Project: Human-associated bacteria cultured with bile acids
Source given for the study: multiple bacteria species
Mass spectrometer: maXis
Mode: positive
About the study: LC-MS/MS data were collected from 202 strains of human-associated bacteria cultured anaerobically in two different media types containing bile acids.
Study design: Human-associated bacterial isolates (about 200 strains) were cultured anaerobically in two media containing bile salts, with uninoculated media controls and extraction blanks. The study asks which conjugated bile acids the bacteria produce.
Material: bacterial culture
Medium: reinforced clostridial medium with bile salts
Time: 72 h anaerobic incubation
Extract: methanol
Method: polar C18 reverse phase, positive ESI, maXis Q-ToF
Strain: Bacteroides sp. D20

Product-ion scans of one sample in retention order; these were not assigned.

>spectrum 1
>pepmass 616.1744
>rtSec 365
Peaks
128.9544   158
177.0146   145
332.0357   177
455.9914   229
477.9868   170
539.9991   278
557.1648   342
558.0197   177
614.1787   148
616.1754   1000

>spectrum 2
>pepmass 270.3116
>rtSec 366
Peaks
79.0486   394
123.0773   404
132.9902   495
164.9280   465
184.2067   626
186.2188   1000
207.0409   343
227.0811   263

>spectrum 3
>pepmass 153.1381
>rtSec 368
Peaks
125.1063   105
153.1374   1000

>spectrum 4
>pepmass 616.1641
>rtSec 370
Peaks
128.9521   294
216.9289   312
217.9212   244
308.9162   281
455.9869   249
540.0061   683
557.1594   1000
557.9978   254
558.1740   416
613.3469   272

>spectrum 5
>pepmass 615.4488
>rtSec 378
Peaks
90.9762   190
158.9665   122
163.0436   258
173.0541   142
200.9611   180
366.8694   97
499.1428   107
548.8131   100
557.1509   243
615.4398   1000

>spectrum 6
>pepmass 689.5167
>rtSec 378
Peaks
86.0972   70
90.9761   122
226.9507   87
238.9634   66
268.9420   74
356.8357   60
360.0315   70
458.0830   87
624.0291   70
689.5205   1000

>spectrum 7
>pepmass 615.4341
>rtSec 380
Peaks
115.9634   152
276.9381   167
415.2927   160
430.4800   174
433.2880   156
491.1659   184
555.1672   220
557.1642   1000
558.1741   199
613.3507   152

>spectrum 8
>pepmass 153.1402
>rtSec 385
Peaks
110.0700   138
111.0904   52
125.1100   132
153.1372   1000

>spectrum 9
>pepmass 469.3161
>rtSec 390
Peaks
128.9557   91
184.8908   89
264.9303   124
296.8953   86
312.2921   101
368.3469   96
383.8157   114
415.2971   180
466.2936   116
469.3149   1000

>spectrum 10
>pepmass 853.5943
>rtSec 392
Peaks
90.9756   151
184.0729   137
200.9506   290
216.9225   139
226.9530   563
227.8906   180
294.9623   137
320.8680   139
446.9019   134
853.5861   1000

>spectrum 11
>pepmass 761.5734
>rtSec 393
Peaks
200.9501   99
226.9515   120
352.9160   99
357.3035   124
362.9312   157
487.2287   103
561.1639   99
602.0731   134
602.8655   109
761.5731   1000

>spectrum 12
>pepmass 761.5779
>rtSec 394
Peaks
82.9477   62
184.0728   48
222.8874   51
226.9515   115
284.8113   49
294.9342   47
298.9145   49
404.9083   48
623.0366   69
761.5739   1000
